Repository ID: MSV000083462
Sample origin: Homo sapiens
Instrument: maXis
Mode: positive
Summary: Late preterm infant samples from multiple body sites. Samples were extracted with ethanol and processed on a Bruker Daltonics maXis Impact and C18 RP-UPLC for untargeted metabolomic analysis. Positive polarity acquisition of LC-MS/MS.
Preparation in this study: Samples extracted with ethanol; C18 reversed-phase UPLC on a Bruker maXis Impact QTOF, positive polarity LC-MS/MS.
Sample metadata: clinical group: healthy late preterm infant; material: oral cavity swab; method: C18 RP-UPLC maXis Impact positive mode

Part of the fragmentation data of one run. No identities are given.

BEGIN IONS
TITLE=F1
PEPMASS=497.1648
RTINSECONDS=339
233.071 23
234.075 2
261.101 8
262.106 1
285.056 2
305.092 2
381.085 17
382.087 4
383.091 1
497.165 100
END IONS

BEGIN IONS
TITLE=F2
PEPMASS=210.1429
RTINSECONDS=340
77.037 9
80.047 4
94.062 11
95.047 15
105.030 100
106.033 6
140.065 4
149.056 44
150.064 4
164.139 20
END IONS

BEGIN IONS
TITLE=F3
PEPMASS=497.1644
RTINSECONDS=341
157.079 1
233.072 34
234.076 4
261.102 4
277.060 5
285.054 1
381.084 33
382.087 7
383.091 1
497.165 100
END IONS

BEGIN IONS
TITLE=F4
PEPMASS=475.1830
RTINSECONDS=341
105.030 18
149.019 6
149.055 100
150.059 8
163.070 16
257.095 9
261.099 6
355.157 7
415.176 5
473.289 7
END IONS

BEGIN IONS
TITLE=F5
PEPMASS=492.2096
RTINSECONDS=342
105.031 17
129.049 7
149.019 8
149.055 100
150.059 11
163.071 31
233.071 25
277.058 12
381.084 25
490.304 7
END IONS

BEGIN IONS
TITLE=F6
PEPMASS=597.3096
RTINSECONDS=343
125.093 4
189.107 3
211.088 5
227.121 6
409.208 21
410.213 5
437.203 7
438.207 3
595.331 14
597.308 100
END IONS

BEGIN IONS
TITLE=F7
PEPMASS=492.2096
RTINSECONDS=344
105.031 59
149.055 97
163.071 100
233.071 29
277.062 54
285.057 24
375.134 21
489.273 22
489.315 22
490.264 25
END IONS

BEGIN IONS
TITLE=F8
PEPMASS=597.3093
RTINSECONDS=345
125.092 4
189.108 4
211.089 6
227.122 6
407.047 8
409.212 22
410.210 6
437.205 9
595.328 20
597.309 100
END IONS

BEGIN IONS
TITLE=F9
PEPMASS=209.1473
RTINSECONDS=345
77.039 11
84.957 3
95.047 12
105.031 100
106.034 7
107.085 3
109.097 3
149.055 48
150.059 3
197.005 3
END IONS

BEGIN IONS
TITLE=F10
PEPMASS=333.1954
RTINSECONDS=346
105.031 30
106.034 4
149.056 100
150.059 10
197.008 4
215.019 5
333.194 13
END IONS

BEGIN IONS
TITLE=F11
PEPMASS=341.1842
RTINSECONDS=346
105.030 93
125.093 5
137.089 4
145.100 6
149.055 6
163.071 100
164.071 9
197.005 4
215.015 6
341.182 13
END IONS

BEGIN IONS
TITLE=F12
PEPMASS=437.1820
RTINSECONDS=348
107.081 4
119.081 5
121.098 4
135.077 4
197.006 6
215.017 10
245.065 8
351.173 6
435.261 34
437.182 100
END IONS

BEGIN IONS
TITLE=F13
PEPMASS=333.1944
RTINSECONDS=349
105.031 23
149.055 100
150.059 11
197.007 3
215.018 4
331.179 4
333.197 4
END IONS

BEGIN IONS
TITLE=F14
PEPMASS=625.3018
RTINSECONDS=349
393.958 3
437.204 6
475.982 3
477.976 4
539.991 11
540.994 2
558.001 4
622.012 100
623.015 28
625.303 24
END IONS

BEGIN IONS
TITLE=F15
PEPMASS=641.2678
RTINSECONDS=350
227.122 60
263.072 20
301.087 9
337.096 11
415.154 13
453.167 85
454.170 23
471.175 36
472.181 8
641.267 100
END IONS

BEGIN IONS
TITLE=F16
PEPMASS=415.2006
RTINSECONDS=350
97.101 8
105.032 16
105.068 9
107.083 13
119.082 100
125.094 8
135.078 25
149.053 8
227.122 9
413.275 17
END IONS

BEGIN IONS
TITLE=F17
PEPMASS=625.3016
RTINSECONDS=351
393.959 2
415.962 2
455.976 2
475.982 3
477.976 5
539.991 12
558.000 4
622.013 100
623.015 25
625.303 7
END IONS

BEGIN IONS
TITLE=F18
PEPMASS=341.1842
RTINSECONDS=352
93.070 4
95.049 4
105.030 100
109.063 4
149.057 3
153.086 4
163.071 85
197.008 3
215.013 3
341.181 36
END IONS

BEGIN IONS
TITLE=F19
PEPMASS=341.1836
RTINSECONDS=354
95.082 4
105.031 98
105.067 5
106.035 6
149.056 6
163.070 100
164.072 9
269.127 10
285.124 17
341.183 98
END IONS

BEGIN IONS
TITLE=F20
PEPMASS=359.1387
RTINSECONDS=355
99.041 5
105.030 80
121.025 78
122.028 4
163.043 5
163.071 100
164.073 9
179.065 51
180.067 6
357.193 6
END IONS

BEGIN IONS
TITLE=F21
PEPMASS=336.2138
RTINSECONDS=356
71.013 27
105.031 100
149.055 99
150.059 44
178.992 30
197.007 63
215.016 62
285.062 24
294.232 29
336.214 64
END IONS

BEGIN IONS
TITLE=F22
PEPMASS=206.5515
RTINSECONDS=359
77.037 15
95.047 32
105.031 100
116.998 6
147.980 4
150.979 12
160.986 16
168.989 7
178.996 36
197.006 78
END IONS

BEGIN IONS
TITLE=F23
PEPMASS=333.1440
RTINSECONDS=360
105.031 31
106.034 3
149.056 100
150.059 11
178.997 3
197.007 5
215.017 6
END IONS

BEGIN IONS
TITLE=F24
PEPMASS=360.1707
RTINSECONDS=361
95.083 6
105.031 39
121.024 10
127.110 13
149.056 100
150.060 15
163.071 16
201.143 19
217.139 16
343.238 6
END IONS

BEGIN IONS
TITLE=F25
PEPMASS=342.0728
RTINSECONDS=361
105.031 100
106.035 8
149.056 70
150.980 21
163.071 9
168.990 7
195.005 10
212.978 17
238.993 20
283.018 23
END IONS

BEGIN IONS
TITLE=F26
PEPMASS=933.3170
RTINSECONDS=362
469.035 8
619.209 100
620.212 37
621.211 11
622.211 2
637.218 11
638.222 4
END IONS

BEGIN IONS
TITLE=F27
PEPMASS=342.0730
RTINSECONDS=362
105.031 100
106.034 10
149.055 61
150.980 17
163.071 13
168.990 9
195.005 10
212.978 13
238.994 18
283.018 20
END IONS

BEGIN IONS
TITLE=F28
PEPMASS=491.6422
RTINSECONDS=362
105.031 40
149.055 62
215.016 10
285.056 9
334.087 100
335.090 13
371.070 13
389.080 9
475.093 31
476.096 9
END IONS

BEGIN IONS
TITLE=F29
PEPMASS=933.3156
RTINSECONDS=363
469.034 8
619.208 100
620.211 36
621.209 11
622.210 2
637.218 11
638.221 3
END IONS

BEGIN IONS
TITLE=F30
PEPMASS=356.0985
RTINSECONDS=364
105.031 50
119.046 10
149.055 100
150.059 4
160.987 3
178.996 4
197.006 8
215.016 13
285.054 3
311.070 5
END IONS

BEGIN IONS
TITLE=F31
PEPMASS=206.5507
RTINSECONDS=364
77.037 18
95.046 25
105.031 100
106.033 5
116.999 5
150.980 8
160.986 23
168.991 5
178.997 48
197.006 74
END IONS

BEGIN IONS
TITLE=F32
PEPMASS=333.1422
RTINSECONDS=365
105.031 40
106.034 3
149.055 100
150.059 11
178.996 5
197.006 9
215.016 13
285.056 2
END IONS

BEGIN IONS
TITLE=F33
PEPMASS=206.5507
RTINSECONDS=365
77.038 17
95.046 30
105.031 100
106.035 12
116.997 9
150.979 10
160.986 24
178.995 56
197.005 93
198.010 7
END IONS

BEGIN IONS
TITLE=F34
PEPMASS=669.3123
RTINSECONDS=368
337.094 9
353.068 8
353.191 6
355.201 11
371.199 18
373.215 100
374.218 20
389.208 5
391.224 29
669.309 20
END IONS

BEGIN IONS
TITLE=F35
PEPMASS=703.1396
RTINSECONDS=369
149.056 6
285.054 6
337.093 5
389.033 19
390.039 4
391.032 5
407.045 100
408.048 17
409.044 24
410.049 3
END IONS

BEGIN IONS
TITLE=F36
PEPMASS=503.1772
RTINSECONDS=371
99.041 3
105.031 13
149.055 100
150.058 11
193.080 4
282.074 3
337.116 3
END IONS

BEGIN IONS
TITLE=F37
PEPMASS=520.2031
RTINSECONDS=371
99.041 3
105.031 10
149.055 100
150.059 10
184.068 14
193.080 8
333.083 3
337.119 4
517.298 3
END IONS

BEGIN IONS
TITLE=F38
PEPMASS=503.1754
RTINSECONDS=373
99.041 5
105.030 17
149.055 100
150.058 12
193.080 5
267.044 3
282.075 7
373.213 3
501.266 3
501.309 4
END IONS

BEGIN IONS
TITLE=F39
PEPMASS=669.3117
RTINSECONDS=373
337.094 56
338.098 13
353.084 4
355.204 19
371.199 8
373.215 100
374.219 19
391.224 34
392.228 7
669.311 17
END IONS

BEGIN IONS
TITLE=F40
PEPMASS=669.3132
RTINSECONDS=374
337.095 56
338.097 10
355.205 22
356.208 5
371.198 9
373.215 100
374.217 21
391.224 34
392.231 8
669.313 18
END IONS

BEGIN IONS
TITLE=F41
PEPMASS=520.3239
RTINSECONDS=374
105.030 7
107.084 3
149.055 30
150.058 4
163.068 4
184.067 100
185.070 6
215.015 3
517.304 5
517.363 3
END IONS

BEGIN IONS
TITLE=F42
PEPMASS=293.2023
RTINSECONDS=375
95.046 9
105.030 9
105.066 9
149.056 5
151.107 33
165.123 6
178.996 17
197.005 15
215.015 37
293.202 100
END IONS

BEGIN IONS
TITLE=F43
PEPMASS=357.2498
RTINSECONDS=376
105.029 7
149.053 5
163.069 7
174.984 3
192.993 3
197.006 3
215.017 6
231.044 3
249.056 11
357.250 100
END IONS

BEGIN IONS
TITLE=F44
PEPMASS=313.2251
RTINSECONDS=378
105.030 34
149.055 100
150.059 6
249.055 2
293.202 4
313.224 13
END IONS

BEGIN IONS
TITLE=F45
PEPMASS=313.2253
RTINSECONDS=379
105.030 34
149.055 100
150.058 7
293.202 3
313.225 18
END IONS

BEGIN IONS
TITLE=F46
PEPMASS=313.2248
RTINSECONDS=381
105.031 33
149.055 100
150.059 6
313.225 18
END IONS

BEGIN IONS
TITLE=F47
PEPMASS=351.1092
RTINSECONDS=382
89.059 9
105.031 9
133.082 7
149.057 3
151.103 4
195.118 5
215.015 5
249.054 5
349.229 4
351.110 100
END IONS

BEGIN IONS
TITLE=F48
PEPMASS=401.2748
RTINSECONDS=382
149.055 2
154.059 3
155.068 7
156.075 10
157.082 2
204.035 3
212.136 4
345.134 3
399.171 9
401.275 100
END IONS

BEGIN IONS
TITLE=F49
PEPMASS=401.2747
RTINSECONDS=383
123.076 3
149.054 3
155.068 9
156.076 16
157.082 3
204.036 5
212.138 4
215.014 2
399.172 12
401.275 100
END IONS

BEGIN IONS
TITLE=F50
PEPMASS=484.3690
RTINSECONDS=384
85.101 29
89.057 96
105.032 40
133.082 100
135.115 27
141.159 29
149.054 30
177.107 90
327.190 37
467.351 30
END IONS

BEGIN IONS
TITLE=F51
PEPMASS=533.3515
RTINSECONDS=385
105.030 3
113.056 1
149.054 24
150.059 2
193.080 3
337.103 1
351.136 1
499.325 1
531.349 10
533.352 100
END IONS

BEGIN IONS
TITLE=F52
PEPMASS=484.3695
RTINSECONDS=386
85.099 31
89.057 66
125.091 26
133.081 100
149.056 30
177.106 72
215.017 32
278.071 24
285.055 40
467.344 38
END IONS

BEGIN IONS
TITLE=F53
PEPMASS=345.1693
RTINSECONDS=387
105.030 100
106.034 8
163.071 90
164.072 13
215.015 7
215.039 10
233.047 17
289.108 50
290.113 5
345.171 80
END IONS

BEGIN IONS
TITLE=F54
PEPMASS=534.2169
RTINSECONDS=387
105.031 8
113.055 2
149.055 100
150.058 13
193.080 9
351.134 3
531.347 7
532.359 3
END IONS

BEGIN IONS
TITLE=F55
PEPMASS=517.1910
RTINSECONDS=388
105.030 10
113.057 2
149.055 100
150.058 11
193.077 6
515.294 3
515.357 4
END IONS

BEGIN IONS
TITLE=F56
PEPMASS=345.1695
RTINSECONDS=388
105.030 95
163.071 100
164.073 14
197.003 5
215.015 5
215.038 8
233.050 8
289.109 23
290.116 4
345.168 51
END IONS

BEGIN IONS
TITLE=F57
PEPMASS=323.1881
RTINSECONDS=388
109.002 10
136.995 100
137.999 4
155.006 11
197.007 4
211.067 5
215.016 4
END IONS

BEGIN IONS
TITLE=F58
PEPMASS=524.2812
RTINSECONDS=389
89.058 7
109.097 8
121.098 7
135.113 13
149.056 10
149.092 6
337.096 6
339.278 100
340.279 24
352.272 7
END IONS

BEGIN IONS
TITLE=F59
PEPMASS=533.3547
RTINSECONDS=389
105.031 7
113.057 2
149.055 60
150.058 3
163.070 2
193.078 4
233.069 2
351.131 2
531.348 15
533.352 100
END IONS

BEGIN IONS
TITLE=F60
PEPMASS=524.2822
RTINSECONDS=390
121.096 8
123.114 6
135.113 8
149.054 15
173.015 7
261.098 6
283.145 6
339.279 100
340.282 18
467.213 6
END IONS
